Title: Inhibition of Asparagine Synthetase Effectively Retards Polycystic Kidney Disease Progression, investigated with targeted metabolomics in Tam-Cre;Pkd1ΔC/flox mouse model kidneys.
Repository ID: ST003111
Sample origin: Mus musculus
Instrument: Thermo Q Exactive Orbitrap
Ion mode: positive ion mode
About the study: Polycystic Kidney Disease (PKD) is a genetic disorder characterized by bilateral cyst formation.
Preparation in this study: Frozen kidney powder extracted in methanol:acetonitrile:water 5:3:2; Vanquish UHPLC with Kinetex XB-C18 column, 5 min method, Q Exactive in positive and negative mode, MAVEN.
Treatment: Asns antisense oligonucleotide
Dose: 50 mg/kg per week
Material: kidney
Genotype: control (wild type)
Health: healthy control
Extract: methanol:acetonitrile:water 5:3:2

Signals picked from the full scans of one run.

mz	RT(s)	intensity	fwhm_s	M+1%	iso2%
177.981	227	2.7e5	3	-	-
410.732	227	2.6e5	4	-	-
433.298	227	2.5e5	4	-	-
99.012	227	1.7e6	4	-	-
81.521	227	1.6e6	1	-	-
145.954	227	1.5e6	2	-	-
113.518	227	1.5e6	2	-	-
108.023	227	1.3e6	3	-	-
140.962	227	1.3e6	2	-	-
151.035	227	1.1e6	2	-	-
78.999	227	1.1e6	1	-	-
184.485	227	8.9e5	2	35	-
95.044	227	8.9e5	3	-	-
185.997	227	8.6e5	2	-	-
73.532	227	8.6e5	2	-	-
291.885	227	7.9e5	2	-	-
94.546	227	7.7e5	2	-	-
421.265	227	7.7e5	4	-	-
119.514	227	7.3e5	3	-	-
422.761	227	6.8e5	2	-	-
120.526	227	6.4e5	2	-	-
478.329	227	6.1e5	3	-	-
134.530	227	6.0e5	2	-	-
496.724	227	5.7e5	2	70	-
327.918	227	5.5e5	2	-	-
409.724	227	5.4e5	4	-	-
132.032	227	5.3e5	2	-	-
154.979	227	5.0e5	2	-	-
158.972	227	5.0e5	1	-	-
110.016	227	4.9e5	2	-	-
506.361	227	4.4e5	2	-	-
313.929	227	4.3e5	3	-	-
203.022	227	4.2e5	3	-	-
145.981	227	3.6e5	2	-	-
326.937	227	3.6e5	2	-	-
419.250	227	3.5e5	4	-	-
407.824	227	3.4e5	2	-	-
130.035	227	3.3e5	2	-	-
267.125	227	3.2e5	2	-	-
169.984	227	3.1e5	1	-	-
329.919	227	2.9e5	3	-	-
124.964	227	2.5e5	1	-	-
110.013	227	2.3e5	5	-	-
153.959	227	2.3e5	3	-	-
133.030	227	2.3e5	2	-	-
83.039	227	2.3e5	2	-	-
745.594	227	1.8e5	3	-	-
175.480	227	1.7e5	2	-	-
167.013	228	1.4e6	4	-	-
122.547	228	1.4e6	5	-	-
100.011	228	1.3e6	2	-	-
120.026	228	1.3e6	2	-	-
92.504	228	8.9e5	2	-	-
153.993	228	8.6e5	2	-	-
112.967	228	8.0e5	2	-	-
110.009	228	7.4e5	2	-	-
423.261	228	6.7e5	2	-	-
150.996	228	6.6e5	3	-	-
118.028	228	6.6e5	3	-	-
137.988	228	6.3e5	4	-	-
213.946	228	6.0e5	2	-	-
123.040	228	5.3e5	2	-	-
163.984	228	5.1e5	2	-	-
96.515	228	4.8e5	5	-	-
732.554	228	4.8e5	2	47	-
425.756	228	4.8e5	3	61	-
401.762	228	4.6e5	3	77	-
271.894	228	4.4e5	2	-	-
157.988	228	3.7e5	3	-	-
94.547	228	3.5e5	2	-	-
125.972	228	3.5e5	2	-	-
479.713	228	3.4e5	2	-	-
234.459	228	3.3e5	2	-	-
160.984	228	3.2e5	2	-	-
114.518	228	3.1e5	2	-	-
176.492	228	3.0e5	2	-	-
118.030	228	2.5e5	3	-	-
108.524	228	2.2e5	2	-	-
414.262	228	1.9e5	3	-	-
399.764	228	1.9e6	4	-	-
77.999	228	1.9e6	3	-	-
154.967	228	1.4e6	3	-	-
125.986	228	1.4e6	3	-	-
444.763	228	1.3e6	3	47	-
175.492	228	9.7e5	2	-	-
400.764	228	8.9e5	2	63	-
102.536	228	7.6e5	2	-	-
131.035	228	7.1e5	1	-	-
129.536	228	6.0e5	3	-	-
121.023	228	5.8e5	2	-	-
133.031	228	5.3e5	2	-	-
97.969	228	5.0e5	3	-	-
434.266	228	4.3e5	2	-	-
497.724	228	4.0e5	3	92	-
193.999	228	3.5e5	2	-	-
124.978	228	3.3e5	2	-	-
70.013	228	2.9e5	2	-	-
83.038	228	2.6e5	4	-	-
110.028	228	2.1e5	3	-	-
129.525	228	2.1e5	4	-	-
